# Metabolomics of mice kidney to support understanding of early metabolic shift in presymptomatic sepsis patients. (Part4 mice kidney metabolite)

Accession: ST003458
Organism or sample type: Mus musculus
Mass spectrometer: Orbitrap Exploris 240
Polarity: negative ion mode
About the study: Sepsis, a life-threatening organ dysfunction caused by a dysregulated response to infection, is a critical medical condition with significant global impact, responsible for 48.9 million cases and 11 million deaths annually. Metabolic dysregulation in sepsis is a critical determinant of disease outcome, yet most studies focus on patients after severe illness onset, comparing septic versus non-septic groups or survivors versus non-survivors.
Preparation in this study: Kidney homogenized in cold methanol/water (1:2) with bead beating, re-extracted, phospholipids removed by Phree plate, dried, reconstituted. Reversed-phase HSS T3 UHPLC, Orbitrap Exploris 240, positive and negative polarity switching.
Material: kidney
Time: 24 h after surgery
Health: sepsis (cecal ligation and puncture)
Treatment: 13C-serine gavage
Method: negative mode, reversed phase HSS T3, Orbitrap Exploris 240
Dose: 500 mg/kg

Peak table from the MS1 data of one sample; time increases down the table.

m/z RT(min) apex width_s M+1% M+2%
305.996 6.89 9.0e4 3 - -
214.109 6.90 6.5e5 3 15 -
349.150 6.90 5.8e5 3 - -
587.342 6.90 5.8e5 3 52 20
485.219 6.90 5.1e5 3 - -
673.822 6.90 4.9e5 3 70 -
289.141 6.90 3.7e5 3 - -
216.115 6.90 3.3e5 3 - -
350.152 6.90 2.6e5 3 - -
243.135 6.90 2.1e5 4 - -
449.241 6.90 1.9e5 5 - -
463.143 6.90 1.8e5 3 - -
688.332 6.90 1.5e5 3 - -
727.403 6.90 1.5e5 4 - -
189.077 6.90 1.4e5 3 - -
411.261 6.90 1.3e5 3 - -
397.246 6.90 1.3e5 4 - -
357.128 6.90 1.2e5 3 - -
528.341 6.91 7.1e5 3 26 -
564.317 6.91 7.1e5 3 26 34
642.332 6.91 5.8e5 3 - -
515.234 6.91 3.7e5 7 21 -
428.202 6.91 2.4e5 4 - -
658.376 6.91 2.1e5 3 - -
628.404 6.91 2.1e5 3 - -
444.197 6.91 1.9e5 4 - -
612.409 6.91 1.5e5 3 - -
487.214 6.91 1.3e5 3 31 -
943.986 6.91 1.3e5 3 - -
562.267 6.91 1.0e5 3 - -
650.814 6.93 5.7e5 3 67 -
516.286 6.93 5.0e5 3 29 16
648.292 6.93 4.3e5 3 - -
658.321 6.93 4.1e5 3 36 -
372.214 6.93 3.8e5 5 - -
574.346 6.93 3.6e5 3 - -
591.337 6.93 3.5e5 3 - -
675.311 6.93 3.3e5 3 - -
174.056 6.93 3.2e5 3 - -
726.308 6.93 2.9e5 3 - -
437.217 6.93 2.4e5 7 - -
206.082 6.93 2.2e5 3 - -
414.186 6.93 1.8e5 3 - -
445.209 6.93 1.6e5 2 - -
392.183 6.93 1.6e5 3 - -
456.063 6.93 1.4e5 3 - -
713.389 6.93 9.9e4 4 - -
405.177 6.93 9.5e4 4 - -
371.230 6.94 5.9e5 6 - -
344.219 6.94 4.2e5 5 - -
405.214 6.94 4.1e5 5 21 -
529.250 6.94 3.9e5 3 - -
320.117 6.94 3.4e5 3 - -
415.256 6.94 3.2e5 3 - -
430.160 6.94 2.9e5 3 - -
451.234 6.94 2.6e5 3 - -
744.362 6.94 2.5e5 3 - -
667.310 6.94 2.0e5 3 40 -
628.315 6.94 2.0e5 3 - -
740.345 6.94 2.0e5 3 - -
361.150 6.94 1.9e5 4 - -
475.241 6.94 1.9e5 3 - -
340.224 6.94 1.8e5 3 - -
733.390 6.94 1.6e5 3 - -
633.342 6.94 1.5e5 2 - -
447.246 6.94 1.4e5 4 - -
689.348 6.94 1.4e5 3 - -
961.449 6.94 1.4e5 2 119 -
543.228 6.94 1.4e5 3 28 -
474.190 6.94 1.4e5 4 - -
462.186 6.94 1.3e5 3 - -
461.090 6.94 1.1e5 3 - -
384.154 6.94 1.1e5 3 - -
603.278 6.94 1.0e5 3 - -
159.066 6.94 1.0e5 5 - -
358.198 6.95 6.7e5 3 21 65
201.113 6.95 6.2e5 3 - -
249.023 6.95 5.2e5 3 - -
762.384 6.95 4.8e5 3 45 -
747.354 6.95 3.2e5 3 36 22
547.239 6.95 3.1e5 3 27 -
469.223 6.95 2.1e5 3 - -
274.166 6.95 1.9e5 2 - -
430.210 6.95 1.9e5 3 - -
478.252 6.95 1.5e5 5 - -
729.436 6.95 1.3e5 3 - -
461.262 6.95 1.3e5 5 - -
890.444 6.95 1.1e5 3 - -
492.229 6.95 9.8e4 3 - -
406.198 6.96 3.0e5 3 - -
417.214 6.96 1.9e5 3 - -
683.844 6.96 1.8e5 4 101 -
255.160 6.96 1.8e5 3 - -
475.258 6.96 1.6e5 3 - -
463.219 6.96 1.5e5 3 - -
465.236 6.96 1.4e5 4 - -
377.070 6.96 1.4e5 3 - -
653.800 6.96 1.4e5 2 72 -
332.162 6.96 1.4e5 5 - -
438.223 6.96 1.3e5 4 - -
